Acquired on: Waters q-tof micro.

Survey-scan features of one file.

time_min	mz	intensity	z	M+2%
9.41	938.867	6.8e3	1	37
9.41	1123.041	1.7e3	-	-
9.42	998.913	1.9e3	1	-
9.42	992.959	6.4e3	1	27
9.42	1086.019	2.8e3	-	-
9.42	1013.889	2.3e3	1	34
9.42	1085.009	2.0e3	-	-
9.43	997.912	2.3e3	1	-
9.43	301.139	1.7e3	-	-
9.43	1085.026	2.7e3	-	-
9.43	722.509	2.0e3	-	-
9.43	1046.008	1.6e3	-	-
9.43	722.520	1.4e3	-	-
9.44	186.224	1.6e3	-	-
9.44	1059.005	2.8e3	1	36
9.46	326.377	1.5e3	-	-
9.47	1151.066	2.0e3	-	-
9.48	1145.980	1.8e3	-	-
9.48	1130.009	2.3e3	-	-
9.48	1125.050	4.6e3	1	-
9.50	1140.059	1.7e3	1	-
9.50	1152.073	1.6e3	-	-
9.50	1146.983	2.0e3	1	-
9.50	1131.007	1.8e3	-	-
9.51	1103.989	6.0e3	1	30
9.51	1119.967	5.8e3	1	-
9.51	664.458	2.6e3	-	-
9.51	1093.950	8.2e3	1	38
9.52	1077.975	9.9e3	1	36
9.52	1114.050	2.8e3	1	22
9.52	1121.965	2.0e3	-	-
9.52	1115.069	2.0e3	-	-
9.52	950.941	1.4e3	-	-
9.52	1076.033	2.0e3	-	-
9.53	1051.961	4.1e3	1	30
9.53	1067.932	3.4e3	1	-
9.53	664.468	1.6e3	-	-
9.53	1047.006	1.0e4	1	29
9.54	1069.939	1.5e3	1	-
9.55	1114.039	1.6e3	-	-
9.55	181.036	1.4e3	-	-
9.56	961.814	1.5e3	1	-
9.57	888.853	3.7e3	1	34
9.57	966.904	1.5e3	-	-
9.57	935.799	2.0e3	1	23
9.57	909.781	1.4e3	1	-
9.57	919.819	1.4e3	-	-
9.57	914.869	4.4e3	1	40
9.57	940.885	4.2e3	1	25
9.57	1020.987	2.7e3	1	-
9.57	1025.946	1.5e3	-	-
9.58	1113.047	1.6e3	-	-
9.58	1088.035	2.7e3	-	-
9.58	862.838	2.2e3	1	-
9.58	369.352	1.1e4	1	8
9.59	836.820	1.8e3	-	-
9.60	1061.018	1.5e3	1	-
9.61	722.497	1.5e3	-	-
9.62	1148.005	2.8e3	-	-
9.63	1147.993	3.9e3	1	-
9.64	1127.070	9.2e3	1	42
9.64	1132.025	4.1e3	1	40
9.65	1150.006	1.9e3	-	-
9.65	1106.007	7.5e3	1	-
9.65	1121.982	6.5e3	1	24
9.65	1124.003	2.2e3	-	-
9.65	1142.072	1.5e3	1	-
9.66	1153.098	1.5e3	-	-
9.67	1075.038	8.8e3	1	26
9.67	1095.968	3.3e3	1	-
9.67	239.151	1.4e3	-	-
9.68	1079.998	4.2e3	-	-
9.69	1077.053	2.6e3	-	-
9.69	326.381	1.9e3	-	-
9.69	1079.984	2.5e3	-	-
9.70	430.914	1.8e3	-	-
9.74	1059.041	1.4e3	1	-
9.74	890.869	2.4e3	1	34
9.74	301.144	1.7e3	-	-
9.75	369.352	1.2e4	1	-
9.76	864.851	4.2e3	1	-
9.76	869.806	1.4e3	1	-
9.76	1037.980	1.5e3	1	33
9.77	885.787	2.7e3	1	23
9.77	1033.026	1.9e3	1	-
9.77	1155.097	2.6e3	1	43
9.79	722.512	2.3e3	-	-
9.79	1135.048	1.9e3	1	-
9.79	1129.084	5.1e3	1	38
9.80	1134.041	2.8e3	-	-
9.80	1150.016	2.6e3	1	-
9.80	301.139	1.7e3	-	-
9.81	1103.070	3.4e3	1	-
9.81	430.914	1.8e3	-	-
9.81	1108.026	2.1e3	1	30
9.82	1125.009	1.4e3	-	-
9.82	339.346	1.4e3	-	-
9.87	369.347	1.4e3	-	-
9.87	326.377	1.4e3	-	-
9.88	326.380	1.5e3	-	-
9.89	1066.014	1.7e3	1	24
9.89	430.917	1.7e3	-	-
9.89	1061.060	1.8e3	1	-
9.90	722.503	1.4e3	-	-
9.90	362.926	1.6e3	-	-
9.91	892.883	2.5e3	-	-
9.91	369.352	5.9e3	1	-
9.91	913.813	1.5e3	-	-
9.92	721.532	1.6e3	-	-
